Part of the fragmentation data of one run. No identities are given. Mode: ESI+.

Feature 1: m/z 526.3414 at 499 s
#1 (89.061 8)
#2 (133.086 3)
#3 (523.336 3)
#4 (526.341 100)

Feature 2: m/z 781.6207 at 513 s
#1 (184.073 100)
#2 (185.073 6)
#3 (598.555 11)
#4 (599.570 6)
#5 (722.550 17)
#6 (723.540 7)
#7 (781.623 9)

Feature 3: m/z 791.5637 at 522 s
#1 (97.095 6)
#2 (124.999 11)
#3 (184.072 100)
#4 (185.076 10)
#5 (186.075 8)
#6 (265.252 9)
#7 (267.273 8)
#8 (339.286 11)
#9 (341.304 9)
#10 (352.283 7)
#11 (603.539 58)
#12 (604.538 27)
#13 (605.550 96)
#14 (606.555 26)
#15 (607.557 8)

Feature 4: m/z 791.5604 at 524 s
#1 (95.087 6)
#2 (184.073 100)
#3 (185.076 14)
#4 (186.076 5)
#5 (265.255 6)
#6 (267.267 8)
#7 (341.299 6)
#8 (352.283 7)
#9 (603.538 56)
#10 (604.533 29)
#11 (605.550 71)
#12 (606.493 5)
#13 (606.555 27)
#14 (607.559 7)

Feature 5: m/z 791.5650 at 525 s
#1 (95.085 6)
#2 (135.112 6)
#3 (184.073 100)
#4 (185.073 12)
#5 (247.243 5)
#6 (265.244 10)
#7 (339.292 9)
#8 (341.306 11)
#9 (352.282 7)
#10 (354.297 6)
#11 (603.537 46)
#12 (604.537 33)
#13 (605.550 62)
#14 (606.552 29)
#15 (607.554 7)

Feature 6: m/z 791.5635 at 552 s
#1 (95.087 4)
#2 (109.106 3)
#3 (125.000 5)
#4 (184.073 100)
#5 (185.076 15)
#6 (263.235 4)
#7 (265.250 7)
#8 (267.266 6)
#9 (339.289 6)
#10 (341.305 7)
#11 (350.273 6)
#12 (352.284 9)
#13 (354.300 3)
#14 (603.536 64)
#15 (604.539 36)
#16 (605.549 57)
#17 (606.556 22)
#18 (607.557 4)

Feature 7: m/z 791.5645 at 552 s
#1 (119.084 4)
#2 (124.999 5)
#3 (184.073 100)
#4 (185.076 14)
#5 (186.077 4)
#6 (263.239 4)
#7 (265.251 6)
#8 (267.264 6)
#9 (339.286 8)
#10 (340.295 4)
#11 (341.304 7)
#12 (350.270 4)
#13 (352.281 5)
#14 (603.536 71)
#15 (604.536 39)
#16 (605.549 75)
#17 (606.555 23)
#18 (607.547 5)

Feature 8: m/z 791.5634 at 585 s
#1 (124.999 4)
#2 (155.011 4)
#3 (184.073 100)
#4 (185.079 10)
#5 (186.076 3)
#6 (247.249 4)
#7 (265.254 5)
#8 (339.288 7)
#9 (341.316 4)
#10 (350.264 3)
#11 (354.306 4)
#12 (603.534 65)
#13 (604.538 25)
#14 (605.549 54)
#15 (606.554 20)
#16 (607.557 5)

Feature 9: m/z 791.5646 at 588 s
#1 (81.069 4)
#2 (86.095 4)
#3 (109.101 4)
#4 (121.101 5)
#5 (125.001 4)
#6 (184.072 100)
#7 (185.079 12)
#8 (186.078 5)
#9 (267.269 8)
#10 (339.291 4)
#11 (341.301 7)
#12 (352.281 5)
#13 (603.533 61)
#14 (604.541 28)
#15 (605.547 50)
#16 (606.549 12)
#17 (789.634 4)

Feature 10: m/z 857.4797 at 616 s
#1 (411.352 5)
#2 (433.328 6)
#3 (551.507 6)
#4 (689.571 100)
#5 (690.572 34)
#6 (691.574 6)
#7 (715.589 23)
#8 (717.585 6)
#9 (799.673 8)
#10 (800.671 10)
#11 (855.746 7)

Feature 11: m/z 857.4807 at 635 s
#1 (411.348 8)
#2 (412.352 3)
#3 (433.328 9)
#4 (551.505 6)
#5 (689.569 100)
#6 (690.572 41)
#7 (691.576 14)
#8 (692.569 3)
#9 (715.587 15)
#10 (716.592 4)
#11 (799.680 7)
#12 (800.678 6)
#13 (855.738 3)

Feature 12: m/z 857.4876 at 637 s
#1 (383.315 3)
#2 (411.334 6)
#3 (433.330 7)
#4 (551.501 5)
#5 (552.507 4)
#6 (573.483 5)
#7 (689.570 100)
#8 (690.570 52)
#9 (691.576 13)
#10 (692.600 4)
#11 (715.588 21)
#12 (716.586 8)
#13 (717.597 3)
#14 (799.679 8)
#15 (800.685 4)
#16 (855.718 3)

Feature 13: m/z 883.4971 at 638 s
#1 (173.988 5)
#2 (215.999 8)
#3 (305.977 5)
#4 (411.345 7)
#5 (689.566 5)
#6 (715.584 100)
#7 (716.589 46)
#8 (717.590 15)
#9 (741.598 5)
#10 (742.607 7)
#11 (826.693 5)

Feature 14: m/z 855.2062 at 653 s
#1 (281.049 4)
#2 (285.010 6)
#3 (299.061 8)
#4 (301.056 7)
#5 (355.070 13)
#6 (356.072 8)
#7 (357.064 6)
#8 (359.030 4)
#9 (371.094 6)
#10 (383.314 4)
#11 (689.568 35)
#12 (690.571 12)
#13 (691.583 4)
#14 (715.584 11)
#15 (716.579 7)
#16 (741.595 4)
#17 (799.688 5)
#18 (855.207 100)

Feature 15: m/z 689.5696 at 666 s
#1 (383.317 9)
#2 (405.301 4)
#3 (411.349 6)
#4 (412.347 3)
#5 (433.332 4)
#6 (434.338 2)
#7 (579.532 9)
#8 (580.539 3)
#9 (601.514 4)
#10 (686.453 2)
#11 (689.570 100)

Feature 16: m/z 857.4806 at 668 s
#1 (383.313 5)
#2 (411.349 3)
#3 (579.528 4)
#4 (689.569 100)
#5 (690.576 53)
#6 (691.573 12)
#7 (741.599 5)
#8 (799.679 11)
#9 (800.687 4)
#10 (855.733 5)

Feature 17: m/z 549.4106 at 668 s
#1 (327.252 14)
#2 (355.279 18)
#3 (383.321 11)
#4 (405.291 11)
#5 (411.344 19)
#6 (549.416 100)

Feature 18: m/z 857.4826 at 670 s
#1 (383.314 4)
#2 (411.348 6)
#3 (579.534 4)
#4 (689.571 100)
#5 (690.572 50)
#6 (691.572 11)
#7 (692.572 4)
#8 (715.585 9)
#9 (741.611 4)
#10 (799.684 8)
#11 (800.677 6)

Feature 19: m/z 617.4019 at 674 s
#1 (299.216 11)
#2 (331.955 10)
#3 (393.969 15)
#4 (439.373 15)
#5 (475.990 14)
#6 (477.989 16)
#7 (540.004 57)
#8 (549.412 100)
#9 (550.415 59)
#10 (551.414 12)
#11 (558.015 20)
#12 (615.582 25)

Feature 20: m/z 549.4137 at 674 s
#1 (127.112 8)
#2 (212.213 3)
#3 (271.189 13)
#4 (293.173 7)
#5 (299.218 6)
#6 (355.282 4)
#7 (383.319 8)
#8 (405.295 3)
#9 (439.379 21)
#10 (440.390 7)
#11 (461.363 9)
#12 (549.415 100)

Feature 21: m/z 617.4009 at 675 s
#1 (393.972 16)
#2 (415.969 14)
#3 (477.989 29)
#4 (540.006 100)
#5 (549.418 58)
#6 (550.419 30)
#7 (558.018 35)
#8 (615.582 67)

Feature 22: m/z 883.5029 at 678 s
#1 (173.988 15)
#2 (215.996 8)
#3 (409.333 5)
#4 (431.312 7)
#5 (715.586 100)
#6 (716.588 43)
#7 (717.595 9)
#8 (825.695 12)
#9 (826.699 11)

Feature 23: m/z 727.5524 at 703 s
#1 (319.220 1)
#2 (577.445 3)
#3 (685.437 100)
#4 (686.441 45)
#5 (687.443 13)
#6 (688.447 2)
#7 (727.550 6)

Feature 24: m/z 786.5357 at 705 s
#1 (123.092 4)
#2 (124.087 100)
#3 (125.082 23)
#4 (126.102 5)
#5 (184.072 13)
#6 (495.282 3)
#7 (551.328 3)
#8 (577.448 4)
#9 (607.397 5)
#10 (716.609 4)

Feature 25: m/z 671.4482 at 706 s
#1 (299.225 4)
#2 (311.292 4)
#3 (321.203 7)
#4 (409.330 3)
#5 (431.310 4)
#6 (493.426 10)
#7 (603.462 100)
#8 (604.465 32)
#9 (605.470 10)

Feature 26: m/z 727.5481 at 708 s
#1 (319.225 16)
#2 (577.432 6)
#3 (578.448 4)
#4 (603.465 10)
#5 (639.505 7)
#6 (641.507 4)
#7 (685.344 5)
#8 (685.437 100)
#9 (686.440 47)
#10 (687.447 10)
#11 (727.548 90)

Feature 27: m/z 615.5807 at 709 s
#1 (237.979 1)
#2 (615.580 100)

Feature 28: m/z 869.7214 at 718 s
#1 (319.225 8)
#2 (321.239 4)
#3 (587.473 4)
#4 (613.484 3)
#5 (614.489 4)
#6 (641.506 4)
#7 (703.585 6)
#8 (799.678 10)
#9 (800.686 4)
#10 (869.722 100)

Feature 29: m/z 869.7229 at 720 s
#1 (151.149 3)
#2 (319.229 9)
#3 (321.238 4)
#4 (585.453 3)
#5 (613.474 3)
#6 (614.483 5)
#7 (703.583 4)
#8 (704.600 4)
#9 (799.686 7)
#10 (800.683 5)
#11 (867.710 4)
#12 (869.723 100)

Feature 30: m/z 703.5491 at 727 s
#1 (293.212 3)
#2 (321.240 17)
#3 (383.318 7)
#4 (447.308 8)
#5 (615.495 12)
#6 (616.498 6)
#7 (701.533 4)
#8 (703.549 100)

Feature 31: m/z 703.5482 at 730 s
#1 (216.002 3)
#2 (293.207 5)
#3 (317.874 7)
#4 (321.241 14)
#5 (322.246 6)
#6 (323.249 3)
#7 (383.312 3)
#8 (419.274 6)
#9 (447.310 3)
#10 (587.481 4)
#11 (615.495 7)
#12 (616.505 4)
#13 (701.531 4)
#14 (703.550 100)

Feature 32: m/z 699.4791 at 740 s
#1 (295.898 6)
#2 (311.284 7)
#3 (327.249 6)
#4 (631.491 100)
#5 (632.494 39)
#6 (633.495 11)

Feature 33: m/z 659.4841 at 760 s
#1 (90.977 5)
#2 (591.496 100)
#3 (592.502 47)
#4 (593.507 10)
#5 (657.507 4)

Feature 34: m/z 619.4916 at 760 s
#1 (289.943 14)
#2 (351.958 15)
#3 (393.968 23)
#4 (457.984 14)
#5 (476.004 13)
#6 (477.989 27)
#7 (540.005 100)
#8 (558.021 20)
#9 (616.587 28)
#10 (617.512 68)
#11 (619.494 63)

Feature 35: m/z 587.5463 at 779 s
#1 (368.954 3)
#2 (587.549 100)

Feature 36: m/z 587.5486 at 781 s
#1 (587.549 100)

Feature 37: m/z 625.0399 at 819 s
#1 (331.953 1)
#2 (393.970 3)
#3 (413.977 2)
#4 (415.973 2)
#5 (455.987 2)
#6 (475.993 3)
#7 (477.989 4)
#8 (540.006 12)
#9 (541.009 2)
#10 (558.017 4)
#11 (622.029 100)
#12 (623.031 18)

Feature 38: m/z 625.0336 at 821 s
#1 (289.942 1)
#2 (331.952 1)
#3 (393.969 3)
#4 (413.976 2)
#5 (415.972 2)
#6 (455.985 2)
#7 (475.993 3)
#8 (477.988 4)
#9 (540.006 11)
#10 (541.008 2)
#11 (558.017 4)
#12 (622.029 100)
#13 (623.031 18)

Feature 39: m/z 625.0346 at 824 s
#1 (331.952 2)
#2 (393.970 3)
#3 (413.977 2)
#4 (415.972 2)
#5 (455.986 3)
#6 (475.993 3)
#7 (477.990 5)
#8 (540.006 13)
#9 (541.009 2)
#10 (558.015 5)
#11 (622.029 100)
#12 (623.032 18)

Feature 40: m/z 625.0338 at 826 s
#1 (331.952 1)
#2 (393.970 2)
#3 (413.977 1)
#4 (415.972 2)
#5 (455.986 2)
#6 (475.993 3)
#7 (477.988 4)
#8 (540.006 10)
#9 (541.009 1)
#10 (558.017 4)
#11 (622.029 100)
#12 (623.032 18)

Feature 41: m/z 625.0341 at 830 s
#1 (331.953 1)
#2 (393.971 3)
#3 (413.976 2)
#4 (415.972 2)
#5 (455.987 2)
#6 (475.993 3)
#7 (477.989 5)
#8 (540.006 12)
#9 (541.010 2)
#10 (558.016 4)
#11 (622.029 100)
#12 (623.032 18)

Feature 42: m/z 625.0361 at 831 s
#1 (331.953 1)
#2 (351.958 1)
#3 (393.970 3)
#4 (413.977 2)
#5 (415.972 2)
#6 (455.988 2)
#7 (475.994 3)
#8 (477.989 5)
#9 (540.006 12)
#10 (541.008 2)
#11 (558.016 4)
#12 (622.029 100)
#13 (623.032 18)

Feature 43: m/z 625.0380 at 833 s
#1 (331.952 1)
#2 (351.959 1)
#3 (393.970 3)
#4 (413.976 2)
#5 (415.973 2)
#6 (455.988 2)
#7 (475.994 3)
#8 (477.989 4)
#9 (540.006 12)
#10 (541.008 2)
#11 (558.015 4)
#12 (622.029 100)
#13 (623.031 18)

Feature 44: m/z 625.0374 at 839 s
#1 (331.954 1)
#2 (393.969 2)
#3 (413.976 2)
#4 (415.972 2)
#5 (455.987 2)
#6 (475.993 3)
#7 (477.989 4)
#8 (540.005 11)
#9 (541.009 2)
#10 (558.015 4)
#11 (622.029 100)
#12 (623.032 18)

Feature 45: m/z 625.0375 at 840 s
#1 (393.970 2)
#2 (413.976 1)
#3 (415.972 2)
#4 (455.987 2)
#5 (475.993 3)
#6 (477.989 4)
#7 (540.006 10)
#8 (541.010 1)
#9 (558.017 4)
#10 (622.029 100)
#11 (623.032 17)

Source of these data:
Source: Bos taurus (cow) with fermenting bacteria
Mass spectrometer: maXis
Preparation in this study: Ethanol-water extraction (FoodOmics protocol); C18 reverse-phase UHPLC, Bruker maXis Impact HD, ESI positive, MS and MS/MS; sulfadimethoxine internal standard.
Brand: Horizon
Extract: ethanol-water (9:1)
Material: organic milk
Method: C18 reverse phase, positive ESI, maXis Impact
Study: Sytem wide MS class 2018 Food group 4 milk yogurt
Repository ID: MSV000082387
